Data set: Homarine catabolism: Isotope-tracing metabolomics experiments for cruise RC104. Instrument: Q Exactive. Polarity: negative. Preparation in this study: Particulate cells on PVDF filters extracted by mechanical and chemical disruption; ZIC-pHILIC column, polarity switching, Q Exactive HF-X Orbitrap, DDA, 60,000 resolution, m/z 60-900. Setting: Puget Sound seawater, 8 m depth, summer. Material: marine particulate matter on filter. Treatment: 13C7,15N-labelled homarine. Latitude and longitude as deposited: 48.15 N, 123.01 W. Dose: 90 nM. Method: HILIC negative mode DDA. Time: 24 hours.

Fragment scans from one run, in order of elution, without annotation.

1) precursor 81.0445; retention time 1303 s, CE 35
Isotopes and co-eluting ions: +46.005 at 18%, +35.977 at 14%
Ion m/z,Height
63.0836,6
64.0181,44
65.0133,138
81.0446,999

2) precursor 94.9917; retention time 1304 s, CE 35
Ion m/z,Height
58.9707,21
68.0130,21
76.9688,601
78.9176,8
94.9918,999

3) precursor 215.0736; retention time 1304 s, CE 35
Ion m/z,Height
65.9570,124
66.9649,228
142.9965,39
143.9998,45
144.0082,45
147.1000,83
148.9609,169
149.1156,139
174.9404,47
215.0737,999

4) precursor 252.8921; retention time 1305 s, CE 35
Ion m/z,Height
74.9927,120
90.9702,89
166.9235,40
216.9226,43
219.9062,468
226.0726,31
230.9097,29
232.8958,999
239.9023,54
252.8920,136

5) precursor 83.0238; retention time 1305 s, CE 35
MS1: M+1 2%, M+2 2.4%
Ion m/z,Height
65.0133,18
65.9973,6
68.0004,6
83.0239,999

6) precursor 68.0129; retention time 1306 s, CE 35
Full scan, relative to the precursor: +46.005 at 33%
Ion m/z,Height
50.0025,369
65.9974,31
68.0130,999

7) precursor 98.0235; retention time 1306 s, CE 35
Ion m/z,Height
53.8996,16
66.0086,37
70.0286,18
75.8905,14
75.8974,14
75.9007,13
80.0130,24
80.0242,31
95.9844,16
98.0236,999

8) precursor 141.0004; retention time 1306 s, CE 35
Ion m/z,Height
63.9595,27
63.9612,147
66.9956,22
74.9925,999
90.0183,22
93.0332,31
99.0188,23
99.0551,74
114.0085,46
141.0006,112

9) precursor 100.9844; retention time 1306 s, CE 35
Ion m/z,Height
56.9946,603
57.0335,206
58.0287,999
60.9919,355
71.9685,111
74.9926,257
83.0238,126
97.0043,119

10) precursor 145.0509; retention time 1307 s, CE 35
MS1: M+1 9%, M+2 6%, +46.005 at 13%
Ion m/z,Height
64.0074,22
64.0180,45
65.0133,63
77.0133,107
91.8862,22
104.0244,25
105.0322,24
118.0399,999
119.0237,32
145.0510,351

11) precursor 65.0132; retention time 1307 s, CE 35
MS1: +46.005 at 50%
Ion m/z,Height
64.0055,28
65.0133,999

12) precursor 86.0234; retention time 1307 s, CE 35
Ion m/z,Height
64.0064,29
64.0432,29
69.9603,28
86.0235,999

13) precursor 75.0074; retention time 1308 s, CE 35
Ion m/z,Height
57.9922,20
59.9661,125
72.9920,58
75.0075,999

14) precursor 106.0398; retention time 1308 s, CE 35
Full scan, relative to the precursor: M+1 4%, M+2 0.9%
Ion m/z,Height
64.0181,108
65.0133,163
65.9972,5
79.0290,8
94.1080,6
96.8941,5
106.0399,999

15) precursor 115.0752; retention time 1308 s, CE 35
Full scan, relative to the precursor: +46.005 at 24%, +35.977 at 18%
Ion m/z,Height
65.0134,36
69.9171,47
71.0125,69
71.0490,167
73.0394,306
73.0655,33
74.9567,34
74.9926,147
89.0133,91
115.0753,999

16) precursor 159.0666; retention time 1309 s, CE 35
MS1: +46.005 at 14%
Ion m/z,Height
65.0133,554
74.9925,247
78.9177,645
90.9702,245
106.0399,999
118.0400,299
118.9409,463
119.0478,195
132.0556,631
159.0667,894

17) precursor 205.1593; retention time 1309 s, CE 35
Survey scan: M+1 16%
Ion m/z,Height
56.9946,75
59.9841,13
90.9700,12
138.9131,8
148.0508,8
148.9610,10
164.9386,34
178.0616,18
190.9182,19
205.1593,999

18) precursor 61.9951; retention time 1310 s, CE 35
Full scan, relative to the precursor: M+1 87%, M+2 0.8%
Ion m/z,Height
60.9919,8
61.9872,999
61.9952,473

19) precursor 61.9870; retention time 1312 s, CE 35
Ion m/z,Height
60.9920,9
61.9872,999
61.9953,481

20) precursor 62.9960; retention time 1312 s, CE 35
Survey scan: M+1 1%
Ion m/z,Height
60.9919,6
62.9961,999

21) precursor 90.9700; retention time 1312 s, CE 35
Ion m/z,Height
50.0024,145
59.9660,14
64.0181,30
65.0133,11
74.9895,144
90.9701,999

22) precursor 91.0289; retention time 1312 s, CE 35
Ion m/z,Height
50.0024,242
59.9661,32
64.0180,43
65.0133,31
70.0446,10
74.9895,211
87.9576,10
88.0077,11
91.0289,999

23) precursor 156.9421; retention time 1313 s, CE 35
Ion m/z,Height
65.0133,19
74.9926,13
78.9721,11
90.9701,999
92.0493,23
93.0527,117
115.0290,20
130.0400,58
134.9602,12
156.9425,56

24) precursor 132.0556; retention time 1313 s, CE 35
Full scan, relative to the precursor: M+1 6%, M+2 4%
Ion m/z,Height
50.0024,43
64.0181,75
65.0133,154
67.0289,668
77.0133,29
81.0446,230
91.0289,999
93.0000,28
105.0446,331
132.0557,934

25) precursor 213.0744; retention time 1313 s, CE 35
Ion m/z,Height
63.9612,96
64.9691,210
92.0494,30
93.0528,29
136.0428,26
141.0006,36
142.0042,47
147.0999,67
149.1156,123
213.0781,999

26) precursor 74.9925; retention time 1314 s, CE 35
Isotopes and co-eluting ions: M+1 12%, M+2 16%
Ion m/z,Height
57.9923,9
59.9661,43
72.9919,16
74.9926,999

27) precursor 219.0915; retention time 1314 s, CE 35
Ion m/z,Height
66.9239,448
82.0397,493
88.0908,444
124.0021,432
143.1804,435
147.8776,434
150.0663,716
177.0771,475
205.2458,429
219.0883,999

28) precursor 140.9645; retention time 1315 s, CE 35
Ion m/z,Height
63.9613,128
74.9926,999
75.9934,30
83.0242,22
93.0334,22
99.0186,22
99.0553,62
111.0192,21
114.0088,54
132.0676,19

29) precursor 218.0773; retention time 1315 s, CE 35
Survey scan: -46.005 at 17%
Ion m/z,Height
82.0397,999
106.0398,494
107.0240,805
112.0981,407
135.0189,479
143.1492,398
148.0510,677
149.0460,475
191.0566,523
199.0706,424

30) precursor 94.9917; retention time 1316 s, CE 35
Ion m/z,Height
58.9707,19
68.0129,22
76.9688,620
94.9918,999

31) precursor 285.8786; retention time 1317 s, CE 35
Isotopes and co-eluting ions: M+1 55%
Ion m/z,Height
106.9903,54
140.9641,64
156.9421,108
201.2492,57
219.9056,229
226.9199,55
232.8954,258
272.8885,708
273.9712,58
285.8781,999

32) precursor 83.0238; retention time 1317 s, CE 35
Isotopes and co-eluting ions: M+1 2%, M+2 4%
Ion m/z,Height
65.0133,19
68.0003,6
83.0238,999

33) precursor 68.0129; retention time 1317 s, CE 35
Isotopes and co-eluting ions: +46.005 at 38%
Ion m/z,Height
50.0024,350
65.9973,34
68.0129,999

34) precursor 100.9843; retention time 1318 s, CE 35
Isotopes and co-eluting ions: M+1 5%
Ion m/z,Height
56.0532,100
56.9061,104
56.9946,981
58.0286,999
60.9920,299
74.9926,231
79.9709,105

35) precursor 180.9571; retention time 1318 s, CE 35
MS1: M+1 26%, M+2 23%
Ion m/z,Height
74.9925,999
75.9934,17
82.0397,31
124.0507,12
139.0611,17
140.9645,447
154.0401,30
157.0120,10
158.9751,148
180.9574,49

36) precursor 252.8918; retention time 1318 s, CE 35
Ion m/z,Height
74.9926,92
90.9702,44
166.9236,40
216.9223,51
219.9060,309
226.0731,27
232.8957,999
234.9341,67
239.9030,31
252.8923,81

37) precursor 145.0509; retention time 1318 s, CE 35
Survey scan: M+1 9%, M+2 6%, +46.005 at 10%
Ion m/z,Height
64.0180,31
65.0133,56
77.0133,92
91.0289,29
102.0151,20
105.0322,30
118.0399,999
119.0239,21
145.0511,457

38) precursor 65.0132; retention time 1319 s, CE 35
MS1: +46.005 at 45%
Ion m/z,Height
64.0054,27
65.0133,999

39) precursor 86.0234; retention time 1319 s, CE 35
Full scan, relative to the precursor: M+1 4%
Ion m/z,Height
53.4459,27
65.1799,29
66.8501,29
69.7751,41
72.7660,29
75.1855,32
86.0235,999

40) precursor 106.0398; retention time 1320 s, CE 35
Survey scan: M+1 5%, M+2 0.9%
Ion m/z,Height
64.0180,103
65.0133,149
79.0289,10
106.0399,999

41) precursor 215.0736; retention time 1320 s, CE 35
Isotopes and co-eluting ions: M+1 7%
Ion m/z,Height
65.9570,103
66.9648,221
93.0527,39
143.9998,47
144.0081,48
147.0999,81
148.9610,186
149.1156,126
174.9405,46
215.0737,999

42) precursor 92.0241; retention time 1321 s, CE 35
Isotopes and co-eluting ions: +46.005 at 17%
Ion m/z,Height
50.0024,66
51.0058,21
64.0055,13
64.0181,11
65.0133,999
65.9973,13
92.0242,622

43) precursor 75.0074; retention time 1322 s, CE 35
Ion m/z,Height
57.9922,36
59.9660,111
72.9919,64
75.0075,999

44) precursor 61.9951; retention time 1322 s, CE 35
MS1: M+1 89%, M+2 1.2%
Ion m/z,Height
60.9919,8
61.9872,999
61.9953,482

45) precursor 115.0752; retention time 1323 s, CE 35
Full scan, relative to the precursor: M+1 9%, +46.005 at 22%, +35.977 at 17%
Ion m/z,Height
59.0127,62
65.0134,53
71.0126,90
71.0490,195
73.0394,342
74.9926,149
89.0134,98
89.1024,41
112.0079,42
115.0753,999

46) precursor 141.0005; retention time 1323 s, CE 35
Ion m/z,Height
63.9612,138
74.9926,999
75.9934,38
93.0332,27
97.0394,36
99.0189,27
99.0552,103
114.0087,55
126.8304,28
141.0005,130

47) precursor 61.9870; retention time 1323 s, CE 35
Ion m/z,Height
60.9919,7
61.9872,999
61.9952,482

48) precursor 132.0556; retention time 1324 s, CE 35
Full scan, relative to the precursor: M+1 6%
Ion m/z,Height
50.0024,37
64.0181,62
65.0134,161
67.0290,667
77.0132,32
81.0446,210
90.0338,22
91.0290,999
105.0447,321
132.0557,871

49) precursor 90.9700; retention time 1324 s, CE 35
Ion m/z,Height
50.0024,145
59.9662,12
64.0054,9
64.0181,35
70.0523,10
74.9896,145
90.9702,999

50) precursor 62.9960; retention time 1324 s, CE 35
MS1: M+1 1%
Ion m/z,Height
62.9961,999

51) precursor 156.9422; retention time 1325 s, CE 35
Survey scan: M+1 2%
Ion m/z,Height
65.0133,29
74.9926,14
79.9799,11
89.0133,12
90.9701,999
92.0494,26
93.0527,111
115.0291,27
130.0400,73
156.9426,55

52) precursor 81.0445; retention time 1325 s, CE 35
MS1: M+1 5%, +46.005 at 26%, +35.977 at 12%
Ion m/z,Height
64.0180,41
65.0133,165
78.9578,9
81.0446,999

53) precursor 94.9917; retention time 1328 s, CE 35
Ion m/z,Height
58.9707,21
68.0130,21
76.9688,617
94.9918,999

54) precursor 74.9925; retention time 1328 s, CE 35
Ion m/z,Height
59.9661,36
72.9919,30
74.9926,999

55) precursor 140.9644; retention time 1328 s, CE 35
Ion m/z,Height
63.9612,168
74.9926,999
83.0239,21
93.0337,23
99.0552,65
114.0087,55

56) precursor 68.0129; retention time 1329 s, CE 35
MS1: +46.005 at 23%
Ion m/z,Height
50.0024,362
65.9973,29
68.0130,999

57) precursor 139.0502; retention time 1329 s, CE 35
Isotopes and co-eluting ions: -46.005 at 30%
Ion m/z,Height
60.0386,227
76.0821,244
76.9251,216
81.0446,433
82.0399,394
97.0396,999
105.8994,260
116.9937,286
139.0505,916

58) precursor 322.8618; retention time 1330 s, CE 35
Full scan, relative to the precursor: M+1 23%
Ion m/z,Height
68.0150,20
223.0547,27
227.8623,20
230.9110,57
256.8903,999
270.9040,35
296.8826,684
297.3324,20
300.8793,29
322.8622,554

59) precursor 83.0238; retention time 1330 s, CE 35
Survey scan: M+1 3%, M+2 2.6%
Ion m/z,Height
65.0133,20
68.0004,8
83.0238,999

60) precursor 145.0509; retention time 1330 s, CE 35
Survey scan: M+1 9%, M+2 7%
Ion m/z,Height
64.0180,51
65.0133,79
77.0133,108
91.0290,29
92.0241,33
104.0242,40
105.0320,37
118.0399,999
119.0239,36
145.0510,448
